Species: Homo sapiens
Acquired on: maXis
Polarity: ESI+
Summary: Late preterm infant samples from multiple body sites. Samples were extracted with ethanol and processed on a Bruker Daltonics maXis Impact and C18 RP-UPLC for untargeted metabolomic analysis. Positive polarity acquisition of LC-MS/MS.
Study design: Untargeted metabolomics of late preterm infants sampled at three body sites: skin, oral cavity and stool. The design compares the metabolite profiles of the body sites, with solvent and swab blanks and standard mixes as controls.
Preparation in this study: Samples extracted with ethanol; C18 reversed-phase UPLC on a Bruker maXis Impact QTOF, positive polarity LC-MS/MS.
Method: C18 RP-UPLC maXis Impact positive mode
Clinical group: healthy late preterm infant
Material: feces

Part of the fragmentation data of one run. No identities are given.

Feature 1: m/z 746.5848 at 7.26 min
{"mzs": [746.5856, 730.5641, 729.5590, 547.3440, 315.3008, 271.2700, 265.1736, 221.1462, 178.1210, 177.1181, 134.0934, 133.0899, 127.1515, 117.0952, 113.1360, 99.1195, 89.0622, 85.1043],
 "intensities": [677, 122, 318, 66, 99, 89, 74, 155, 76, 536, 70, 1000, 88, 79, 80, 92, 469, 129]}

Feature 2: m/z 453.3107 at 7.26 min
{"mzs": [453.3074, 451.8009, 451.3022, 450.8013, 450.2986, 428.7875, 428.2915, 321.1289, 277.1040, 251.0888, 251.0637, 241.2266, 207.0588, 177.1186, 133.0903, 89.0624, 85.1032, 71.0874],
 "intensities": [1000, 46, 261, 680, 884, 69, 44, 69, 73, 88, 77, 53, 71, 76, 207, 150, 50, 45]}

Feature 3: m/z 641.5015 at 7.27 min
{"mzs": [639.9053, 639.4255, 607.3677, 315.3008, 221.1462, 183.2159, 177.1177, 163.0799, 161.1230, 149.0647, 134.0928, 133.0902, 117.0943, 113.1343, 99.1197, 89.0625, 85.1037, 71.0877],
 "intensities": [63, 415, 119, 47, 45, 55, 500, 102, 48, 57, 53, 1000, 68, 56, 63, 551, 160, 79]}

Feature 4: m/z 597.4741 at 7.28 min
{"mzs": [595.8746, 595.3975, 563.3359, 479.1813, 415.2666, 381.1068, 233.0867, 221.1443, 177.1180, 163.0814, 149.0645, 134.0921, 133.0900, 117.0939, 105.0369, 89.0627, 87.0462, 85.1048],
 "intensities": [57, 771, 142, 119, 58, 251, 281, 101, 527, 259, 168, 74, 1000, 68, 116, 704, 77, 144]}

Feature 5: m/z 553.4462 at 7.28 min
{"mzs": [551.3721, 519.3098, 371.2397, 333.1979, 289.1714, 221.1470, 184.0792, 178.1212, 177.1179, 134.0942, 133.0898, 125.1368, 117.0939, 111.1199, 97.1045, 89.0630, 85.1034, 71.0863],
 "intensities": [1000, 101, 56, 62, 60, 70, 101, 46, 428, 74, 931, 48, 53, 49, 58, 645, 133, 73]}

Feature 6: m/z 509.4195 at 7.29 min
{"mzs": [507.3425, 475.2858, 362.2455, 340.2266, 333.1982, 327.2104, 283.1843, 274.1903, 183.2193, 177.1173, 149.0590, 134.0962, 133.0892, 113.1360, 89.0627, 87.0451, 85.1043, 71.0886],
 "intensities": [1000, 86, 44, 35, 38, 87, 48, 35, 37, 198, 35, 47, 520, 42, 472, 36, 134, 35]}

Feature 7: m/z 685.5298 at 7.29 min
{"mzs": [685.5303, 683.9277, 683.4520, 651.3951, 503.3207, 387.2290, 271.2719, 221.1447, 183.2166, 177.1181, 175.1014, 134.0932, 133.0899, 127.1518, 117.0952, 113.1351, 89.0624, 85.1034],
 "intensities": [44, 47, 150, 209, 49, 79, 50, 110, 44, 424, 49, 43, 1000, 52, 55, 57, 530, 115]}

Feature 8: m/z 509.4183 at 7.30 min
{"mzs": [507.3425, 476.2893, 475.2809, 333.1982, 327.2086, 283.1843, 239.1576, 195.1280, 178.1231, 177.1179, 134.0938, 133.0893, 117.0936, 107.0736, 89.0620, 87.0464, 85.1038, 71.0876],
 "intensities": [986, 76, 144, 68, 83, 73, 67, 69, 64, 439, 69, 1000, 64, 65, 821, 74, 344, 137]}

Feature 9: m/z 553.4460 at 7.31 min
{"mzs": [551.3683, 520.3087, 519.3127, 419.2376, 371.2403, 333.1936, 327.2106, 221.1451, 184.0806, 183.2174, 177.1174, 134.0941, 133.0895, 127.1518, 113.1360, 89.0627, 85.1031, 71.0876],
 "intensities": [486, 52, 198, 52, 92, 61, 81, 66, 87, 67, 507, 75, 1000, 60, 77, 723, 157, 136]}

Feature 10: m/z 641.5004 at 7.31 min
{"mzs": [639.4243, 607.3665, 459.2948, 221.1447, 183.2167, 177.1181, 175.1012, 134.0935, 133.0895, 127.1527, 117.0927, 113.1364, 111.1192, 99.1199, 89.0620, 87.0466, 85.1037, 71.0877],
 "intensities": [170, 217, 58, 125, 53, 491, 48, 61, 1000, 90, 58, 55, 70, 55, 601, 60, 184, 59]}

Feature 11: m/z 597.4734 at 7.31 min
{"mzs": [595.3951, 564.3398, 563.3392, 415.2654, 340.2276, 221.1437, 177.1175, 134.0934, 133.0900, 127.1506, 117.0936, 113.1364, 111.1202, 99.1201, 89.0627, 87.0469, 85.1034, 71.0879],
 "intensities": [177, 36, 142, 52, 48, 76, 365, 87, 1000, 55, 48, 44, 36, 57, 617, 40, 145, 52]}

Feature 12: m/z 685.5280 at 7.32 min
{"mzs": [683.4533, 682.4362, 652.3968, 651.3912, 387.2277, 271.2701, 221.1438, 183.2164, 177.1171, 134.0940, 133.0897, 127.1510, 117.0944, 113.1375, 90.0647, 89.0627, 87.0462, 85.1042],
 "intensities": [104, 58, 76, 280, 101, 58, 103, 71, 511, 55, 1000, 52, 75, 55, 55, 399, 65, 106]}

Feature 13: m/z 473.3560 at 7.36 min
{"mzs": [473.3578, 471.3275, 450.2951, 449.1732, 431.2564, 425.1558, 277.1051, 251.0871, 177.1168, 133.0896, 102.0696, 89.0627],
 "intensities": [1000, 6, 6, 6, 7, 5, 7, 7, 13, 16, 7, 15]}

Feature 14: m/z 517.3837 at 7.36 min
{"mzs": [517.3858, 515.3730, 514.8264, 475.2834, 449.1764, 431.1665, 381.1328, 333.1987, 133.0904, 89.0622],
 "intensities": [1000, 8, 6, 8, 19, 9, 6, 6, 17, 12]}

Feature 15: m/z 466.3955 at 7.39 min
{"mzs": [431.2565, 387.2307, 333.2003, 283.1832, 249.0488, 239.1566, 177.1169, 147.1218, 145.1053, 134.0926, 133.0896, 126.0248, 107.0899, 99.1211, 90.0655, 89.0623, 85.1033, 71.0882],
 "intensities": [259, 89, 76, 164, 74, 80, 308, 69, 71, 100, 1000, 99, 72, 69, 88, 923, 267, 113]}

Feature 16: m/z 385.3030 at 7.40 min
{"mzs": [385.3029, 365.1581, 362.7486, 362.2412, 321.1296, 277.1041, 271.1360, 251.0861, 249.1253, 233.0760, 207.0590, 205.0970, 189.0506, 181.0432, 163.0301, 161.0686, 139.0564, 89.0626],
 "intensities": [1000, 12, 16, 37, 29, 58, 13, 50, 13, 36, 26, 14, 23, 15, 13, 31, 14, 12]}

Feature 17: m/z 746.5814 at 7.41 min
{"mzs": [746.5833, 730.5602, 729.5545, 315.2985, 271.2704, 265.1693, 227.2424, 221.1446, 183.2163, 177.1173, 134.0938, 133.0897, 127.1519, 117.0946, 113.1363, 89.0625, 85.1027, 71.0870],
 "intensities": [490, 100, 211, 103, 100, 73, 87, 132, 151, 563, 60, 1000, 86, 73, 66, 511, 90, 66]}

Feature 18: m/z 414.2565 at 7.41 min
{"mzs": [382.1352, 381.1317, 337.1023, 319.0952, 293.0761, 251.0471, 249.0475, 205.0208, 204.0773, 182.0646, 179.0046, 160.0508, 149.0652, 148.0419, 147.0420, 138.0358, 133.0920, 85.1052],
 "intensities": [113, 274, 355, 110, 315, 118, 575, 352, 228, 485, 347, 511, 201, 238, 1000, 259, 128, 121]}

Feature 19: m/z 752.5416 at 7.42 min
{"mzs": [752.5415, 751.5381],
 "intensities": [370, 1000]}

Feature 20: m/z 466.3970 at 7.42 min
{"mzs": [464.3026, 432.2585, 431.2589, 387.2285, 283.1826, 249.0459, 239.1570, 195.1310, 183.2167, 177.1169, 147.1214, 134.0938, 133.0895, 126.0247, 109.1031, 89.0628, 85.1030, 71.0882],
 "intensities": [68, 81, 398, 125, 244, 81, 69, 74, 57, 308, 76, 90, 1000, 160, 63, 979, 256, 167]}

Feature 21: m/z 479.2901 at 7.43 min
{"mzs": [477.3311, 349.1517, 293.0861, 283.1843, 275.0756, 237.0223, 220.0152, 219.0115, 201.0009, 193.0673, 191.0158, 177.1165, 175.0208, 155.0154, 147.0255, 137.0040, 133.0893, 89.0624],
 "intensities": [31, 91, 93, 45, 65, 112, 86, 1000, 91, 52, 179, 29, 30, 33, 44, 458, 93, 72]}

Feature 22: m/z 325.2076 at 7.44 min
{"mzs": [325.2081, 319.0949, 294.0782, 293.0765, 275.0635, 269.1404, 251.0479, 249.0485, 248.0423, 231.0372, 223.0314, 222.0238, 219.0365, 205.0212, 179.0055, 176.9888, 147.0412, 134.9772],
 "intensities": [1000, 26, 20, 143, 30, 45, 24, 224, 32, 21, 24, 43, 22, 215, 130, 25, 48, 32]}

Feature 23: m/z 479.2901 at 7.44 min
{"mzs": [477.3287, 469.1839, 349.1516, 293.0859, 283.1826, 275.0746, 237.0222, 220.0141, 219.0116, 201.0002, 193.0677, 191.0161, 177.1163, 175.0197, 147.0256, 137.0036, 133.0900, 89.0617],
 "intensities": [40, 32, 68, 98, 49, 81, 103, 76, 1000, 109, 68, 162, 49, 33, 39, 434, 125, 84]}

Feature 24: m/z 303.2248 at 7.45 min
{"mzs": [293.0756, 275.0656, 251.0463, 249.0501, 248.0443, 247.0511, 223.0315, 222.0222, 205.0205, 203.0040, 179.0048, 176.9899, 150.9883, 145.0891, 134.9769, 116.9667, 89.0259, 71.0153],
 "intensities": [296, 105, 64, 566, 69, 61, 77, 83, 371, 71, 403, 58, 67, 454, 119, 122, 1000, 242]}

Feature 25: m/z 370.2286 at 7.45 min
{"mzs": [337.1003, 294.0787, 293.0763, 275.0645, 249.0484, 248.0399, 231.0373, 226.0934, 223.0338, 222.0256, 205.0218, 182.0644, 179.0057, 176.9890, 160.0510, 147.0422, 138.0354, 116.9675],
 "intensities": [396, 113, 496, 215, 967, 153, 129, 118, 197, 189, 704, 175, 511, 123, 213, 1000, 207, 126]}

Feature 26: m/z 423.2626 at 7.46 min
{"mzs": [237.0595, 199.0062, 181.9982, 180.9950, 162.9838, 152.9994, 134.9881],
 "intensities": [52, 153, 42, 1000, 328, 428, 104]}

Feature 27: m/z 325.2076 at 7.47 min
{"mzs": [325.2082, 293.0767, 275.0656, 270.1537, 269.1446, 249.0494, 247.0528, 231.0378, 223.0313, 222.0254, 205.0219, 203.0054, 179.0058, 177.0127, 160.0506, 147.0393, 134.9756, 116.9672],
 "intensities": [1000, 173, 66, 40, 102, 375, 37, 39, 83, 67, 182, 42, 246, 37, 41, 64, 47, 44]}

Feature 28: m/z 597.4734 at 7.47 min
{"mzs": [564.3417, 563.3409, 415.2685, 384.7585, 384.2571, 221.1447, 183.2167, 177.1178, 134.0931, 133.0900, 131.0746, 127.1513, 117.0941, 113.1359, 89.0622, 87.0475, 85.1044, 71.0880],
 "intensities": [65, 273, 67, 119, 345, 64, 167, 487, 96, 1000, 58, 61, 55, 70, 709, 54, 183, 104]}

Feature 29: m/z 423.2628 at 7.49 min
{"mzs": [237.0593, 199.0061, 181.9987, 180.9951, 162.9841, 152.9994, 134.9882],
 "intensities": [44, 147, 45, 1000, 358, 472, 124]}

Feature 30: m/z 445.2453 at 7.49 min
{"mzs": [445.2452, 443.3469, 389.1806, 333.1168, 315.1060, 259.0417, 179.0732],
 "intensities": [166, 1000, 79, 36, 55, 44, 52]}

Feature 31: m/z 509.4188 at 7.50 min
{"mzs": [507.3236, 475.2844, 441.1681, 327.2102, 297.2018, 296.7033, 296.2016, 283.1833, 274.1857, 205.0963, 183.2163, 180.9955, 177.1174, 133.0901, 99.1189, 89.0623, 85.1033, 71.0879],
 "intensities": [74, 150, 80, 81, 66, 287, 1000, 62, 76, 60, 79, 71, 277, 758, 61, 685, 153, 62]}

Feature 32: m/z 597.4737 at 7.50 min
{"mzs": [564.3422, 563.3406, 385.2604, 384.7592, 384.2560, 271.2729, 221.1430, 183.2162, 177.1170, 134.0932, 133.0900, 127.1524, 117.0938, 99.1204, 89.0622, 87.0463, 85.1046, 71.0872],
 "intensities": [66, 348, 41, 156, 339, 48, 74, 124, 342, 45, 1000, 52, 62, 73, 580, 47, 140, 44]}

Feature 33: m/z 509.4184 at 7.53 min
{"mzs": [507.3238, 476.2903, 475.2837, 441.1735, 431.2555, 327.2124, 297.2033, 296.7039, 296.2018, 288.9060, 183.2164, 180.9949, 177.1177, 134.0934, 133.0897, 89.0625, 85.1034, 71.0877],
 "intensities": [83, 88, 306, 73, 63, 115, 60, 247, 736, 64, 105, 64, 401, 92, 1000, 877, 233, 93]}

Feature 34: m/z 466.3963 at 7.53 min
{"mzs": [431.2577, 387.2317, 283.1811, 252.1748, 239.1542, 237.0590, 199.0065, 183.2154, 180.9942, 177.1163, 162.9852, 161.0693, 152.9999, 133.0897, 126.0268, 89.0625, 85.1035, 71.0887],
 "intensities": [241, 73, 130, 493, 105, 143, 204, 77, 1000, 256, 207, 146, 198, 897, 90, 994, 210, 156]}

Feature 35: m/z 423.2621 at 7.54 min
{"mzs": [237.0585, 199.0056, 181.9989, 180.9946, 162.9838, 152.9991, 134.9877, 133.0898, 89.0619],
 "intensities": [36, 161, 40, 1000, 362, 515, 126, 26, 45]}

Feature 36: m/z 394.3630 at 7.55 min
{"mzs": [381.1308, 337.1041, 293.0760, 249.0493, 231.0351, 230.1604, 205.0207, 195.1271, 182.0647, 179.0047, 160.0487, 151.1021, 147.0419, 145.1064, 138.0363, 133.0895, 89.0620, 85.1029],
 "intensities": [275, 358, 532, 648, 141, 162, 487, 711, 213, 319, 169, 292, 617, 142, 340, 846, 1000, 280]}

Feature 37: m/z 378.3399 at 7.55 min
{"mzs": [230.1587, 205.0197, 195.1268, 179.0052, 177.1161, 159.1209, 151.1013, 133.0897, 119.0918, 107.0734, 105.0738, 105.0350, 97.1027, 91.0564, 90.0658, 89.0622, 85.1028, 71.0882],
 "intensities": [56, 53, 389, 47, 94, 140, 149, 630, 38, 92, 54, 41, 52, 40, 95, 1000, 264, 175]}

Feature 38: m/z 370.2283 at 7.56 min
{"mzs": [337.1034, 319.0921, 293.0773, 275.0630, 250.0526, 249.0485, 223.0294, 205.0224, 204.0795, 182.0634, 179.0052, 174.9731, 160.0503, 147.0417, 138.0359, 116.9660, 89.0621, 71.0886],
 "intensities": [392, 121, 408, 135, 129, 929, 152, 803, 143, 170, 435, 114, 381, 1000, 296, 148, 130, 152]}

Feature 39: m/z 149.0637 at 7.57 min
{"mzs": [149.0635, 106.0411, 105.0373, 95.0514, 77.0405],
 "intensities": [114, 50, 1000, 351, 229]}

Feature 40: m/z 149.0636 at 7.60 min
{"mzs": [149.0641, 106.0385, 105.0375, 95.0512, 77.0402],
 "intensities": [145, 119, 1000, 228, 182]}

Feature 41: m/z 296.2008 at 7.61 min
{"mzs": [296.2007, 277.1021, 274.1867, 252.0887, 251.0864, 233.0753, 225.0682, 215.0325, 207.0590, 205.0962, 189.0479, 183.0845, 181.0426, 163.0330, 161.0699, 145.0200, 139.0553, 126.0473],
 "intensities": [1000, 488, 120, 71, 659, 389, 130, 93, 565, 361, 222, 221, 144, 214, 363, 142, 192, 76]}

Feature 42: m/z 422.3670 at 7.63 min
{"mzs": [387.2279, 361.2178, 239.1546, 205.0206, 199.0067, 195.1264, 181.9996, 180.9945, 179.0045, 177.1169, 162.9842, 152.9982, 151.1018, 134.9859, 133.0893, 89.0621, 85.1036, 71.0873],
 "intensities": [98, 36, 92, 80, 147, 55, 36, 1000, 73, 49, 369, 436, 47, 101, 263, 388, 95, 41]}

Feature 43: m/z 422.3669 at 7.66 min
{"mzs": [387.2284, 361.2103, 239.1546, 237.0584, 205.0219, 199.0062, 195.1291, 180.9940, 179.0032, 177.1167, 162.9832, 152.9984, 151.1015, 134.9850, 133.0894, 89.0616, 85.1031, 71.0872],
 "intensities": [193, 77, 118, 57, 97, 164, 57, 1000, 113, 122, 391, 508, 52, 88, 474, 411, 94, 61]}

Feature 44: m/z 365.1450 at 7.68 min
{"mzs": [365.1458, 362.7438, 277.1013, 251.0886, 243.1077, 233.0751, 207.0587, 163.0336, 149.0645, 106.0407, 105.0341],
 "intensities": [1000, 72, 72, 92, 104, 56, 81, 81, 52, 72, 111]}

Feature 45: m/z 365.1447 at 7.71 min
{"mzs": [365.1448, 363.1480, 362.7391, 319.1630, 299.1360, 281.1213, 279.1066, 251.0871, 243.1057, 179.0067, 158.9998, 152.9992, 145.0245, 134.9776, 105.0343],
 "intensities": [1000, 57, 66, 188, 62, 53, 60, 60, 68, 114, 66, 86, 57, 69, 55]}

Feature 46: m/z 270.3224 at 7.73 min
{"mzs": [270.3224, 211.0125, 134.9758, 85.1022, 71.0879],
 "intensities": [1000, 35, 37, 76, 136]}

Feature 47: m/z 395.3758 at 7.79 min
{"mzs": [395.3763, 213.1690, 173.1364, 161.1369, 159.1205, 157.1049, 147.1201, 145.1046, 135.1196, 133.1045, 131.0884, 119.0880, 109.1033, 107.0873, 105.0716, 95.0880, 93.0721, 81.0717],
 "intensities": [727, 178, 240, 168, 834, 236, 571, 1000, 196, 490, 314, 186, 209, 208, 257, 256, 163, 283]}

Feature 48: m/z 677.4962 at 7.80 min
{"mzs": [677.4951, 675.4711, 675.4255, 367.1507, 366.1481, 365.1443, 338.1154, 337.1129, 243.1071, 184.0787, 163.0782],
 "intensities": [1000, 10, 8, 6, 64, 255, 20, 141, 5, 22, 9]}

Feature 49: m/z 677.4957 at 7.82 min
{"mzs": [677.4952, 675.4631, 631.3962, 366.1480, 365.1438, 338.1138, 337.1112, 184.0780],
 "intensities": [1000, 11, 7, 53, 311, 25, 136, 12]}

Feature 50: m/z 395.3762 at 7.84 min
{"mzs": [395.3755, 241.2009, 213.1680, 199.1545, 173.1356, 159.1201, 157.1054, 147.1201, 145.1044, 135.1190, 133.1051, 131.0885, 119.0885, 109.1036, 107.0890, 105.0714, 95.0884, 81.0722],
 "intensities": [724, 182, 216, 259, 231, 1000, 182, 696, 914, 186, 380, 289, 199, 277, 281, 280, 282, 250]}

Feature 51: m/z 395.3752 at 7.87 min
{"mzs": [395.3753, 213.1691, 199.1504, 173.1362, 161.1359, 159.1203, 157.1040, 147.1202, 145.1048, 143.0895, 135.1190, 133.1037, 131.0888, 117.0716, 107.0870, 105.0720, 95.0869, 81.0719],
 "intensities": [812, 178, 206, 241, 189, 957, 266, 625, 1000, 169, 242, 394, 355, 199, 227, 248, 231, 191]}

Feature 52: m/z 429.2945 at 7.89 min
{"mzs": [427.3476, 427.3128, 427.2413, 311.3038, 226.0835, 225.0798, 207.0681, 197.0866, 180.0768, 179.0744, 169.0886, 161.0642, 157.1051, 151.0792, 135.0858, 125.0979, 125.0645, 107.0885],
 "intensities": [1000, 578, 53, 80, 78, 740, 94, 356, 63, 474, 81, 57, 55, 688, 56, 279, 67, 99]}

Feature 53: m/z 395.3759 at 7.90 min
{"mzs": [395.3763, 213.1684, 199.1520, 173.1363, 161.1360, 159.1205, 157.1047, 147.1201, 145.1046, 133.1043, 131.0883, 119.0881, 117.0724, 109.1033, 107.0876, 105.0720, 95.0877, 81.0715],
 "intensities": [730, 152, 186, 282, 199, 894, 239, 540, 1000, 498, 303, 193, 169, 248, 186, 227, 303, 221]}

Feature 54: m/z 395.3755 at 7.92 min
{"mzs": [395.3763, 213.1677, 199.1522, 173.1365, 161.1354, 159.1207, 157.1047, 147.1203, 145.1041, 133.1043, 131.0886, 119.0876, 117.0728, 109.1031, 107.0875, 105.0720, 95.0878, 81.0717],
 "intensities": [678, 151, 150, 284, 174, 980, 293, 562, 1000, 513, 280, 167, 165, 151, 203, 262, 284, 242]}

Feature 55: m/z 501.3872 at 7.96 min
{"mzs": [501.3858, 499.3754, 499.2957, 337.1735, 331.2198, 283.0300, 209.1221, 179.1090, 161.1349, 159.1190, 153.0935, 149.0631, 142.0912, 109.0669, 105.0355],
 "intensities": [1000, 31, 7, 8, 9, 8, 8, 9, 9, 10, 8, 10, 8, 9, 10]}

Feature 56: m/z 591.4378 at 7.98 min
{"mzs": [589.4396, 429.3816, 413.3782, 412.3743, 411.3708],
 "intensities": [164, 43, 49, 333, 1000]}

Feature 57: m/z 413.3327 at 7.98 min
{"mzs": [413.3321, 411.3698, 411.3225, 410.4816, 393.3626, 331.2247, 283.0339, 212.9896, 161.1376, 159.1182, 157.1040, 149.0626, 147.1202, 109.1078, 105.0369, 95.0900, 81.0714, 79.0560],
 "intensities": [1000, 201, 35, 17, 22, 15, 32, 23, 19, 22, 36, 84, 41, 17, 38, 35, 22, 15]}

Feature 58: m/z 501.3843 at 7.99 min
{"mzs": [501.3862, 499.3706, 499.3185, 498.3419, 412.3741, 411.3701, 331.2271, 315.1866, 261.1172, 149.0961, 136.0580, 81.0710],
 "intensities": [1000, 16, 5, 6, 6, 12, 8, 10, 9, 7, 6, 6]}

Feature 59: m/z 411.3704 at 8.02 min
{"mzs": [411.3702, 393.3613, 226.1736, 163.1547, 159.1203, 157.1084, 149.0627, 147.1194, 135.1206, 135.0836, 133.1012, 131.0907, 123.1214, 119.0883, 105.0361],
 "intensities": [1000, 173, 84, 85, 96, 89, 251, 114, 200, 98, 111, 103, 159, 86, 153]}

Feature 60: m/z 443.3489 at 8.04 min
{"mzs": [443.3430, 441.3300, 427.3685, 389.1776, 315.1039, 259.0393, 253.2596, 253.0201, 179.0697, 175.1505, 161.1033, 159.1198, 149.0969, 135.1200, 133.1028, 121.0665, 105.0365, 95.0880],
 "intensities": [1000, 113, 43, 72, 82, 52, 52, 42, 44, 31, 40, 32, 32, 48, 71, 33, 79, 35]}
